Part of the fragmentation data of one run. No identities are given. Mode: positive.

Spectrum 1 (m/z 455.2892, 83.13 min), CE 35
291.209(100)
313.270(66)
393.145(5)
437.257(89)

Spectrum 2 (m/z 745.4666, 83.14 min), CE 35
413.368(34)
427.305(34)
437.337(47)
465.254(45)
473.574(49)
483.099(31)
501.535(46)
543.248(34)
565.330(32)
567.096(45)
611.187(79)
613.168(47)
657.983(31)
673.924(45)
685.481(59)
699.580(50)
701.438(35)
727.561(100)

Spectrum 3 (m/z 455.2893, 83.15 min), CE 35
291.173(85)
313.282(83)
393.121(6)
437.119(100)

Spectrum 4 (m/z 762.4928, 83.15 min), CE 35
264.028(18)
422.012(13)
426.454(24)
454.211(13)
455.297(18)
457.478(14)
471.537(15)
487.272(14)
506.949(15)
524.992(17)
550.206(22)
577.254(14)
699.320(23)
717.105(37)
730.356(21)
732.534(26)
744.349(100)
745.363(27)

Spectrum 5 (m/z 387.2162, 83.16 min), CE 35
128.994(2)
160.911(3)
196.965(2)
199.248(6)
225.118(3)
286.947(5)
296.176(2)
297.333(2)
327.345(4)
340.345(100)
341.407(16)
343.129(4)
346.297(4)
368.447(25)
369.183(12)
369.875(4)
371.163(3)
371.961(3)

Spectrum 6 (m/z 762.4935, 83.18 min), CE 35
281.329(32)
331.823(36)
359.130(39)
389.182(26)
422.988(28)
424.428(50)
518.392(29)
530.162(50)
544.968(38)
550.294(100)
575.982(59)
582.613(50)
599.010(27)
640.998(33)
656.456(46)
681.353(63)
743.924(40)
744.661(30)

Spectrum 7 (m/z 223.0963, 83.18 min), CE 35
133.060(2)
135.098(4)
161.088(2)
163.073(4)
165.035(26)
182.029(27)
191.118(7)
193.029(100)
195.038(95)
208.086(18)

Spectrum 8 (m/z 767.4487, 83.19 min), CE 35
313.212(24)
314.218(14)
327.955(14)
369.070(19)
395.260(26)
455.246(14)
475.359(22)
522.872(22)
530.349(22)
538.284(17)
588.465(22)
603.452(14)
618.661(23)
691.565(14)
705.194(100)
706.280(53)
723.418(14)
732.406(85)

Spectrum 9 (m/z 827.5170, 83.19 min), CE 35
273.233(11)
275.071(3)
291.173(46)
308.796(3)
327.293(3)
424.073(4)
455.314(100)
494.692(3)
521.148(4)
549.850(7)
655.194(3)
665.703(7)
743.426(5)
753.326(5)
767.341(4)
793.481(5)
809.266(9)
810.232(5)

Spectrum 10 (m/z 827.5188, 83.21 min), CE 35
273.098(14)
291.273(23)
317.253(4)
327.407(3)
381.362(2)
393.422(3)
441.236(3)
455.222(100)
460.874(3)
489.462(3)
553.491(3)
555.182(5)
581.466(4)
647.414(5)
653.817(4)
665.452(6)
791.218(9)
809.609(8)

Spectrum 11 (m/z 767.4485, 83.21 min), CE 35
313.386(41)
314.359(9)
387.403(9)
404.987(9)
510.078(6)
516.390(8)
560.140(6)
609.682(7)
634.239(21)
636.530(8)
646.501(6)
687.329(14)
688.538(12)
705.102(100)
706.204(66)
732.707(6)
750.154(8)
750.976(8)

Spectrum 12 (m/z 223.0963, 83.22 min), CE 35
133.032(3)
135.127(3)
161.094(2)
163.102(4)
165.056(26)
182.108(24)
191.033(8)
193.022(100)
195.002(96)
208.092(19)

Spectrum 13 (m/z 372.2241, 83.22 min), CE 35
149.050(7)
152.117(5)
188.936(3)
203.912(13)
206.116(14)
210.158(3)
229.127(3)
257.764(5)
267.304(4)
271.282(6)
289.081(4)
312.230(5)
322.964(5)
326.330(9)
328.074(3)
352.435(3)
354.344(100)
356.163(5)

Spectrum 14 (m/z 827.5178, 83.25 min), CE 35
271.053(13)
273.032(43)
291.332(16)
382.756(8)
409.177(17)
425.874(8)
455.319(100)
486.964(15)
505.482(7)
565.219(11)
571.294(8)
642.486(19)
647.398(12)
665.505(19)
697.178(10)
783.317(8)
792.102(8)
809.579(34)

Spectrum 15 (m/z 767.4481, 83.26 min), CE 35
313.284(7)
357.312(3)
395.038(4)
449.302(8)
467.183(13)
468.296(11)
475.027(4)
508.044(3)
606.189(4)
644.556(4)
679.556(5)
687.299(6)
687.984(10)
688.610(7)
705.193(55)
706.331(100)
724.133(5)
750.493(11)

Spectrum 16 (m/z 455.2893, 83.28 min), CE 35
292.272(12)
313.267(10)
314.223(76)
394.105(6)
438.119(100)

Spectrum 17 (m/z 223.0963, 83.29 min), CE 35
133.034(2)
135.103(3)
161.067(2)
163.062(4)
165.126(25)
182.035(25)
191.031(8)
193.020(100)
195.044(96)
208.034(18)

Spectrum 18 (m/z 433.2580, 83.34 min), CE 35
135.025(3)
147.011(11)
155.157(4)
165.204(3)
167.108(2)
168.974(2)
215.147(20)
233.244(22)
251.161(100)
269.067(32)
271.146(18)
320.974(3)
345.401(3)
373.388(3)
403.299(4)
414.662(14)
415.349(26)

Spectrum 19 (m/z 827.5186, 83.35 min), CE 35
264.923(27)
291.167(100)
335.346(30)
370.908(14)
412.226(27)
420.657(63)
449.982(23)
456.104(76)
475.332(41)
488.451(14)
508.382(28)
622.558(48)
666.607(97)
697.113(23)
698.068(41)
738.426(13)
768.442(19)
811.058(17)

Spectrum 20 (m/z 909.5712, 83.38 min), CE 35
313.317(29)
393.211(4)
437.080(15)
454.550(10)
455.199(100)
715.365(2)
747.248(3)
786.560(2)
854.308(2)

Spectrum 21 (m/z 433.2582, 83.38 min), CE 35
135.009(2)
137.076(3)
151.085(3)
164.971(2)
169.182(3)
215.213(12)
233.198(29)
251.244(100)
269.241(29)
271.102(26)
375.447(8)
387.371(3)
389.160(3)
402.337(3)
403.301(5)
415.327(20)
416.236(3)
418.387(3)

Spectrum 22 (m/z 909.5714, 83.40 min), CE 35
313.255(32)
393.329(6)
437.062(21)
455.079(100)
509.386(3)
747.407(3)
779.415(3)
846.725(3)
863.740(4)
877.344(5)

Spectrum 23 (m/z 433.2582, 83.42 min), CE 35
146.997(8)
165.101(4)
168.944(4)
215.173(26)
233.217(25)
251.284(100)
269.010(38)
271.081(25)
283.319(6)
313.296(4)
331.254(3)
333.194(3)
375.343(5)
402.305(3)
403.367(4)
405.361(6)
414.672(18)
415.345(25)

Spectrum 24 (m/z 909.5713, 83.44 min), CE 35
277.303(2)
313.367(31)
437.215(13)
455.185(100)
623.299(2)
659.012(2)
681.777(4)
722.916(2)
845.729(2)
890.557(3)

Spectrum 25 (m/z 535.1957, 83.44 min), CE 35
269.164(9)
270.294(11)
284.195(22)
285.204(8)
309.132(17)
313.144(14)
341.173(25)
348.280(10)
357.128(8)
363.432(7)
366.367(7)
393.402(12)
477.360(8)
489.118(8)
493.310(13)
503.120(14)
516.836(100)
517.748(21)

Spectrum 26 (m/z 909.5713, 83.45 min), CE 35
283.090(5)
298.914(7)
314.373(35)
354.920(4)
437.369(16)
438.180(4)
455.030(100)
456.153(77)
461.280(4)
518.203(6)
596.564(8)
631.371(14)
681.524(7)
728.707(4)
746.613(3)
796.332(4)
812.273(7)
892.430(9)

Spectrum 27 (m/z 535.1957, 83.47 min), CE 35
266.883(16)
281.936(19)
284.315(53)
286.955(20)
295.349(18)
296.363(21)
310.257(19)
313.303(19)
314.176(36)
341.177(41)
358.236(16)
363.278(25)
461.037(20)
477.385(16)
493.384(21)
516.436(23)
517.436(100)
519.248(23)

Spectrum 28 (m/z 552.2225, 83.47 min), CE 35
163.086(83)
245.100(20)
254.942(28)
266.874(24)
283.231(19)
294.991(18)
313.955(17)
339.206(17)
379.307(28)
471.291(21)
491.248(24)
493.221(44)
506.167(76)
517.697(14)
520.656(18)
523.927(23)
533.502(100)
534.417(83)

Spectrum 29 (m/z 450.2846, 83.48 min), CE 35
152.838(7)
259.040(8)
293.085(5)
312.343(9)
321.192(8)
348.340(23)
393.376(20)
401.055(15)
432.909(100)

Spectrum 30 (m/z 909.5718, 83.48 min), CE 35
314.312(36)
423.355(10)
444.447(6)
455.127(100)
456.178(84)
505.487(9)
578.578(9)
639.442(9)
664.982(6)
819.695(7)
835.393(12)
839.230(10)
849.939(6)
856.887(9)
867.646(13)
874.315(7)
875.175(10)
890.169(12)

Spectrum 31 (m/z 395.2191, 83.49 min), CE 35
146.981(41)
155.100(17)
156.935(13)
190.102(13)
244.000(12)
245.234(100)
261.190(27)
293.362(14)
297.207(16)
303.337(9)
307.261(10)
311.124(22)
312.190(12)
337.194(33)
352.264(21)
376.431(38)
377.249(95)
378.356(11)

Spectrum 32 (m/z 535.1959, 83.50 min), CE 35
238.930(23)
255.220(22)
284.124(30)
284.734(19)
309.134(52)
313.230(20)
323.253(16)
341.017(20)
357.885(34)
433.161(15)
441.981(21)
473.408(19)
489.660(19)
490.884(30)
499.597(15)
503.256(26)
516.463(55)
517.319(100)

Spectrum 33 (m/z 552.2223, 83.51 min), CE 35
163.087(76)
245.241(16)
296.260(15)
297.223(14)
371.315(14)
373.248(17)
393.048(26)
434.883(24)
489.405(17)
492.232(17)
504.685(16)
505.500(28)
506.511(24)
517.295(14)
522.162(14)
533.468(100)
534.505(66)
535.280(53)

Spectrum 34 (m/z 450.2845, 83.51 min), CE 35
221.236(6)
291.332(8)
292.188(5)
296.099(29)
310.012(5)
324.924(9)
331.388(10)
346.195(10)
361.201(6)
373.664(5)
392.701(4)
408.281(6)
422.345(18)
432.496(100)
433.179(19)
435.747(17)

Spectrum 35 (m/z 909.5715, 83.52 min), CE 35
283.271(9)
313.330(19)
437.407(14)
455.304(84)
456.075(100)
524.192(8)
566.424(11)
632.473(5)
748.574(9)
762.493(10)
764.343(4)
790.360(15)
795.410(6)
838.117(7)
857.341(5)
866.104(4)
891.453(23)
893.612(4)

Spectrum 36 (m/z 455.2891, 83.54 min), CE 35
291.330(3)
313.307(72)
393.210(5)
437.106(100)

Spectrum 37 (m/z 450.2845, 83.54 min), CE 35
169.052(5)
184.193(4)
185.991(6)
254.122(15)
255.263(4)
269.045(11)
289.061(8)
296.107(5)
299.190(11)
304.805(8)
324.177(6)
361.061(5)
362.399(4)
420.503(8)
432.299(100)
432.914(69)
435.210(11)
447.025(10)

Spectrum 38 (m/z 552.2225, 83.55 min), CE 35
296.958(22)
324.278(16)
353.250(16)
450.757(16)
451.500(22)
463.559(13)
464.517(15)
465.438(17)
479.350(41)
485.437(23)
491.275(29)
503.316(13)
505.240(25)
506.281(50)
507.303(26)
533.416(67)
534.474(100)
535.281(29)

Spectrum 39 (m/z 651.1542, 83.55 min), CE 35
271.093(100)
403.116(3)
433.183(5)
475.139(2)
509.518(4)
519.131(59)
565.130(6)
633.156(2)

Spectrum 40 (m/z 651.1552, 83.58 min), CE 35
271.057(100)
313.100(2)
403.161(2)
433.087(5)
475.063(3)
509.403(4)
519.111(61)
565.250(6)

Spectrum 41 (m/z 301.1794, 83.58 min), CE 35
147.040(4)
157.142(3)
176.927(4)
213.196(5)
231.213(3)
233.127(6)
241.145(36)
243.245(10)
245.090(3)
255.268(11)
258.165(3)
259.249(19)
265.089(3)
269.292(25)
273.317(13)
283.221(39)
286.059(100)
287.063(18)

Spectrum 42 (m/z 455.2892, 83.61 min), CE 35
291.281(8)
313.311(74)
393.176(5)
437.128(100)

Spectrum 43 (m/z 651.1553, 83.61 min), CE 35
271.169(100)
403.275(3)
433.045(5)
475.030(3)
509.401(3)
519.068(61)
565.123(5)
633.427(2)

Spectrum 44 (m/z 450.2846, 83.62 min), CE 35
146.961(13)
255.826(15)
265.252(18)
283.178(21)
307.145(15)
310.856(20)
335.416(32)
349.417(21)
361.096(29)
373.381(13)
376.947(15)
393.386(24)
404.755(11)
406.007(17)
419.399(13)
424.515(13)
433.135(100)
433.799(68)

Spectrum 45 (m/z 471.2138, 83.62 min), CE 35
218.068(7)
219.136(3)
229.248(4)
285.246(4)
307.294(100)
321.261(3)
323.344(5)
339.211(7)
383.389(4)
385.352(5)
407.187(4)
411.429(9)
413.124(11)
414.047(5)
425.007(6)
430.000(16)
452.364(5)
453.477(14)

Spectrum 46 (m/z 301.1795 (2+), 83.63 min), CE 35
129.009(7)
131.152(4)
144.968(4)
147.026(4)
171.178(6)
175.184(3)
187.154(5)
200.906(4)
217.185(5)
241.156(29)
243.136(11)
255.068(6)
259.207(16)
269.291(22)
273.318(9)
283.135(62)
286.029(100)
287.142(12)

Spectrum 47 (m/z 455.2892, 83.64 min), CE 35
291.234(29)
292.199(41)
314.377(73)
394.260(8)
438.114(100)

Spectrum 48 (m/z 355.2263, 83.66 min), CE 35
149.005(98)
188.981(4)
191.123(18)
205.152(7)
231.138(5)
245.254(4)
255.190(8)
257.145(50)
263.131(5)
267.145(6)
271.297(4)
281.304(4)
295.304(6)
299.221(9)
313.116(12)
326.376(25)
327.251(13)
337.231(100)

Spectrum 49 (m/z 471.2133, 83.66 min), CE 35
218.101(7)
245.098(3)
253.182(3)
267.198(5)
297.146(3)
303.187(2)
307.170(100)
313.364(6)
339.233(3)
383.245(5)
389.190(6)
407.456(2)
411.374(5)
415.154(2)
425.331(3)
434.668(3)
452.252(5)
453.315(17)

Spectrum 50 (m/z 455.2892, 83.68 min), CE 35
291.229(27)
292.259(58)
313.335(13)
394.276(3)
438.143(100)

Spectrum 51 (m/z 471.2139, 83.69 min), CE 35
194.964(5)
206.998(9)
217.960(18)
281.308(5)
288.904(4)
295.968(6)
301.175(4)
307.141(100)
324.307(11)
339.343(5)
341.079(4)
381.286(4)
383.080(4)
389.383(6)
397.277(6)
429.914(25)
453.335(40)
454.355(4)

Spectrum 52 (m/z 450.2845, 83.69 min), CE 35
192.868(8)
199.036(4)
250.826(6)
268.924(4)
275.152(5)
307.064(5)
347.249(4)
351.347(6)
361.231(5)
361.986(4)
365.442(5)
367.396(4)
391.041(6)
392.998(5)
404.724(4)
407.665(9)
432.958(28)
433.868(100)

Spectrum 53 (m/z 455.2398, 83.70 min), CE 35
291.191(54)
313.390(80)
393.177(4)
437.075(100)

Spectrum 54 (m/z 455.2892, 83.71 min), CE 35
291.164(40)
292.201(71)
314.374(73)
394.125(5)
424.208(2)
438.240(100)
439.397(3)

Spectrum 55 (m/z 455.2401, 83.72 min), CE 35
291.298(67)
313.256(86)
393.156(5)
436.532(10)
437.259(100)

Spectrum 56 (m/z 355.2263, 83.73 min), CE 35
149.034(85)
151.033(4)
191.039(14)
205.105(6)
217.102(5)
231.203(8)
255.109(4)
257.148(61)
267.111(8)
271.115(4)
281.150(5)
295.178(6)
299.179(11)
309.224(4)
313.212(8)
314.091(12)
327.281(17)
337.170(100)

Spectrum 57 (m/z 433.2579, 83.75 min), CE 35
135.126(4)
136.974(3)
147.016(6)
165.126(2)
195.105(2)
215.202(21)
233.187(29)
251.082(100)
269.132(30)
271.104(20)
415.232(20)

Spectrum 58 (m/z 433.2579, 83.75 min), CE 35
146.895(11)
151.003(8)
215.121(9)
233.129(6)
234.140(18)
251.171(48)
252.201(100)
268.129(7)
269.203(19)
270.176(24)
272.003(15)
302.133(7)
351.374(9)
362.162(9)
376.133(7)
398.481(7)
399.309(9)
416.312(41)

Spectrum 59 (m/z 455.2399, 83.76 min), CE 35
186.982(3)
291.273(100)
313.330(58)
393.086(5)
437.068(85)

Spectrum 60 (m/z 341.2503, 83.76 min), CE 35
107.042(2)
121.063(3)
135.082(4)
147.014(2)
149.135(3)
161.052(4)
175.087(3)
217.164(3)
247.149(6)
305.314(2)
313.168(3)
323.250(100)

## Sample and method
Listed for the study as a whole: Petroselinum crispum, blank sample
Instrument: LTQ-FT (Thermo Fisher Scientific)
This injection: tissue: shoot; organism: Petroselinum crispum; treatment: greenhouse grown, 15N labeled
Title: LC-MS analysis of parsley
Repository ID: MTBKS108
